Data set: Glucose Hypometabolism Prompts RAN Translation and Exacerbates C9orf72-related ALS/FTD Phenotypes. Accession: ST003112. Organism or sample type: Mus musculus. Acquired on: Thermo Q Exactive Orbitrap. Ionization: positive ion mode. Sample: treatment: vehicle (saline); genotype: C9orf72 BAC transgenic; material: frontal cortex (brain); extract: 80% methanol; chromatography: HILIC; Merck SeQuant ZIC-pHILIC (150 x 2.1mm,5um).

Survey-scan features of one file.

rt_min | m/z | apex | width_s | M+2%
8.96 | 180.101 | 4.4e4 | 28 | -
8.96 | 207.158 | 3.2e4 | 40 | -
8.96 | 171.089 | 3.0e4 | 17 | -
8.96 | 153.065 | 3.0e4 | 10 | -
8.96 | 163.139 | 2.9e4 | 25 | -
8.96 | 193.143 | 2.9e4 | 38 | -
8.96 | 121.039 | 2.8e4 | 13 | -
8.96 | 182.092 | 2.1e4 | 21 | -
8.96 | 288.143 | 2.1e4 | 15 | -
8.96 | 158.012 | 2.1e4 | 37 | -
8.96 | 178.107 | 2.1e4 | 17 | -
8.99 | 84.081 | 2.5e5 | 21 | -
8.99 | 173.078 | 8.8e4 | 36 | -
8.99 | 125.107 | 3.3e4 | 36 | -
8.99 | 87.044 | 3.2e4 | 34 | -
8.99 | 188.127 | 3.1e4 | 15 | -
8.99 | 141.102 | 2.8e4 | 37 | -
8.99 | 162.008 | 2.5e4 | 36 | -
8.99 | 241.154 | 2.3e4 | 31 | -
9.01 | 197.089 | 2.0e5 | 10 | -
9.01 | 138.091 | 6.4e4 | 41 | -
9.01 | 112.075 | 6.2e4 | 45 | -
9.01 | 113.107 | 3.6e4 | 42 | -
9.01 | 92.070 | 3.4e4 | 34 | -
9.01 | 94.065 | 2.8e4 | 36 | -
9.01 | 285.154 | 2.5e4 | 10 | -
9.01 | 257.098 | 2.3e4 | 35 | -
9.01 | 213.063 | 2.2e4 | 10 | -
9.03 | 277.088 | 8.6e4 | 13 | -
9.03 | 213.123 | 7.7e4 | 32 | -
9.03 | 294.144 | 5.8e4 | 12 | -
9.03 | 145.985 | 5.1e4 | 32 | -
9.03 | 142.086 | 3.0e4 | 36 | -
9.03 | 163.126 | 2.6e4 | 10 | -
9.03 | 272.133 | 2.4e4 | 8 | -
9.03 | 230.230 | 2.2e4 | 37 | -
9.03 | 98.071 | 2.0e4 | 39 | -
9.05 | 176.127 | 4.0e5 | 12 | -
9.05 | 218.113 | 1.2e5 | 23 | -
9.05 | 177.086 | 8.4e4 | 12 | -
9.05 | 406.130 | 5.6e4 | 14 | -
9.05 | 126.066 | 3.8e4 | 46 | -
9.05 | 172.133 | 3.6e4 | 35 | -
9.05 | 121.064 | 3.3e4 | 31 | -
9.05 | 200.102 | 1.8e4 | 10 | -
9.07 | 205.068 | 2.0e5 | 13 | -
9.07 | 340.197 | 7.6e4 | 13 | -
9.07 | 145.097 | 3.9e4 | 35 | -
9.07 | 231.133 | 3.9e4 | 33 | -
9.07 | 117.065 | 3.8e4 | 33 | -
9.07 | 174.112 | 3.0e4 | 32 | -
9.07 | 287.981 | 2.4e4 | 9 | -
9.07 | 201.086 | 2.2e4 | 23 | -
9.07 | 147.055 | 2.1e4 | 30 | -
9.07 | 261.120 | 2.0e4 | 27 | -
9.07 | 251.184 | 1.8e4 | 42 | -
9.07 | 384.149 | 1.8e4 | 10 | -
9.09 | 170.969 | 1.6e5 | 12 | -
9.09 | 211.996 | 6.2e4 | 10 | -
9.09 | 241.129 | 4.5e4 | 10 | -
9.09 | 186.943 | 3.3e4 | 12 | -
9.09 | 400.243 | 2.8e4 | 37 | -
9.09 | 153.065 | 2.7e4 | 9 | -
9.09 | 252.972 | 2.7e4 | 12 | -
9.09 | 139.122 | 2.2e4 | 39 | -
9.09 | 318.949 | 2.1e4 | 6 | -
9.09 | 117.074 | 1.8e4 | 31 | -
9.11 | 268.103 | 2.8e5 | 32 | -
9.11 | 117.102 | 6.0e4 | 50 | -
9.11 | 160.071 | 4.4e4 | 10 | -
9.11 | 122.060 | 3.9e4 | 37 | -
9.11 | 235.128 | 3.7e4 | 9 | -
9.11 | 441.153 | 2.8e4 | 9 | -
9.11 | 466.917 | 2.6e4 | 10 | -
9.11 | 214.144 | 2.1e4 | 39 | -
9.11 | 170.081 | 2.1e4 | 31 | -
9.11 | 179.048 | 2.0e4 | 23 | -
9.11 | 226.047 | 1.8e4 | 25 | -
9.14 | 124.087 | 3.8e5 | 42 | -
9.14 | 207.123 | 1.3e5 | 47 | -
9.14 | 140.070 | 1.0e5 | 14 | -
9.14 | 166.097 | 9.4e4 | 46 | -
9.14 | 596.215 | 8.5e4 | 12 | -
9.14 | 186.123 | 7.7e4 | 37 | -
9.14 | 190.107 | 6.5e4 | 30 | -
9.14 | 188.139 | 5.7e4 | 17 | -
9.14 | 167.081 | 5.5e4 | 40 | -
9.14 | 128.081 | 5.2e4 | 37 | -
9.14 | 157.097 | 4.2e4 | 39 | -
9.14 | 191.102 | 3.9e4 | 12 | -
9.14 | 405.198 | 3.3e4 | 36 | -
9.14 | 161.117 | 2.7e4 | 50 | -
9.14 | 216.133 | 2.7e4 | 10 | -
9.14 | 187.107 | 2.5e4 | 33 | -
9.14 | 260.123 | 2.2e4 | 6 | -
9.14 | 189.123 | 2.1e4 | 36 | -
9.16 | 194.102 | 2.7e5 | 12 | -
9.16 | 174.033 | 1.5e5 | 21 | -
9.16 | 103.086 | 1.4e5 | 40 | -
9.16 | 172.115 | 7.9e4 | 37 | -
9.16 | 185.114 | 5.9e4 | 41 | -
9.16 | 160.096 | 4.0e4 | 37 | -
9.16 | 407.109 | 3.4e4 | 13 | -
9.16 | 163.125 | 2.4e4 | 25 | -
9.16 | 226.079 | 2.4e4 | 9 | -
9.16 | 202.107 | 1.9e4 | 30 | -
9.18 | 147.076 | 2.3e5 | 16 | -
9.18 | 127.105 | 1.3e5 | 22 | -
9.18 | 204.097 | 5.1e4 | 9 | -
9.18 | 248.123 | 4.7e4 | 14 | -
9.18 | 124.112 | 3.9e4 | 42 | -
9.18 | 84.044 | 3.4e4 | 40 | -
9.18 | 76.075 | 1.8e4 | 42 | -
9.18 | 281.112 | 1.8e4 | 15 | -
9.20 | 86.060 | 1.6e5 | 48 | -
9.20 | 90.091 | 1.1e5 | 42 | -
9.20 | 290.159 | 9.9e4 | 15 | -
9.20 | 175.071 | 8.0e4 | 10 | -
9.20 | 158.081 | 5.4e4 | 23 | -
9.20 | 165.113 | 4.9e4 | 41 | -
9.20 | 134.071 | 2.5e4 | 44 | -
9.20 | 174.076 | 2.1e4 | 18 | -
9.22 | 197.053 | 1.5e5 | 10 | -
9.22 | 263.159 | 1.4e5 | 10 | -
9.22 | 109.076 | 9.3e4 | 32 | -
9.22 | 168.076 | 5.3e4 | 30 | -
9.22 | 169.097 | 4.4e4 | 35 | -
9.22 | 228.195 | 2.9e4 | 40 | -
9.22 | 232.128 | 2.5e4 | 13 | -
9.22 | 158.044 | 2.0e4 | 9 | -
9.22 | 98.060 | 1.9e4 | 37 | -
9.24 | 127.050 | 3.5e5 | 12 | -
9.24 | 88.075 | 2.5e5 | 22 | -
9.24 | 184.063 | 1.7e5 | 15 | -
9.24 | 233.914 | 9.3e4 | 31 | -
9.24 | 235.912 | 8.7e4 | 30 | -
9.24 | 260.171 | 8.4e4 | 15 | -
9.24 | 209.034 | 4.3e4 | 13 | -
9.24 | 168.065 | 4.0e4 | 41 | -
9.24 | 207.097 | 4.0e4 | 10 | -
9.24 | 233.062 | 3.6e4 | 12 | -
9.24 | 400.886 | 2.6e4 | 14 | -
9.24 | 365.173 | 2.6e4 | 13 | -
9.24 | 147.983 | 2.5e4 | 34 | -
9.24 | 308.090 | 2.4e4 | 31 | -
9.24 | 143.117 | 2.4e4 | 39 | -
9.24 | 147.112 | 2.3e4 | 13 | -
9.24 | 136.087 | 2.2e4 | 27 | -
9.24 | 392.286 | 2.2e4 | 32 | -
9.24 | 235.080 | 1.9e4 | 28 | -
9.27 | 148.060 | 3.6e4 | 31 | -
9.27 | 254.099 | 2.7e4 | 10 | -
9.27 | 457.110 | 2.5e4 | 12 | -
9.27 | 181.096 | 2.3e4 | 36 | -
9.27 | 107.083 | 2.3e4 | 10 | -
9.27 | 316.079 | 2.0e4 | 43 | -
9.29 | 232.117 | 5.5e4 | 12 | -
9.29 | 163.126 | 2.8e4 | 14 | -
9.29 | 138.066 | 2.1e4 | 39 | -
9.29 | 321.912 | 1.9e4 | 35 | -
9.31 | 276.143 | 1.8e5 | 10 | -
9.31 | 206.102 | 6.4e4 | 13 | -
9.31 | 155.081 | 6.1e4 | 42 | -
9.31 | 99.055 | 5.0e4 | 55 | -
9.31 | 188.035 | 3.9e4 | 6 | -
9.31 | 321.165 | 3.5e4 | 15 | -
9.31 | 119.060 | 2.8e4 | 41 | -
9.31 | 185.091 | 2.7e4 | 34 | -
9.31 | 70.065 | 2.5e4 | 28 | -
9.31 | 89.071 | 2.2e4 | 43 | -
9.31 | 187.180 | 2.1e4 | 35 | -
9.33 | 174.087 | 3.8e5 | 10 | -
9.33 | 148.096 | 2.6e5 | 22 | -
9.33 | 230.113 | 1.7e5 | 8 | -
9.33 | 156.076 | 1.2e5 | 26 | -
9.33 | 214.090 | 1.1e5 | 38 | -
9.33 | 231.144 | 7.4e4 | 9 | -
9.33 | 270.147 | 4.5e4 | 30 | -
9.33 | 156.065 | 3.7e4 | 4 | -
9.33 | 261.144 | 3.6e4 | 10 | -
9.33 | 239.138 | 3.5e4 | 33 | -
9.33 | 131.118 | 3.5e4 | 36 | -
9.33 | 229.117 | 3.4e4 | 21 | -
9.33 | 146.092 | 3.0e4 | 33 | -
9.33 | 241.079 | 2.9e4 | 6 | -
9.33 | 310.113 | 2.9e4 | 5 | -
9.33 | 202.070 | 2.7e4 | 8 | -
9.33 | 159.076 | 2.6e4 | 32 | -
9.33 | 84.057 | 2.6e4 | 40 | -
9.33 | 153.065 | 2.5e4 | 9 | -
9.33 | 237.910 | 2.3e4 | 26 | -
9.33 | 83.063 | 2.1e4 | 6 | -
9.33 | 159.099 | 2.0e4 | 26 | -
9.35 | 263.073 | 2.4e5 | 14 | -
9.35 | 198.088 | 2.0e5 | 9 | -
9.35 | 233.149 | 1.6e5 | 8 | -
9.35 | 198.042 | 1.6e5 | 12 | -
9.35 | 243.108 | 1.2e5 | 6 | -
9.35 | 198.974 | 9.9e4 | 8 | -
9.35 | 276.191 | 7.3e4 | 5 | -
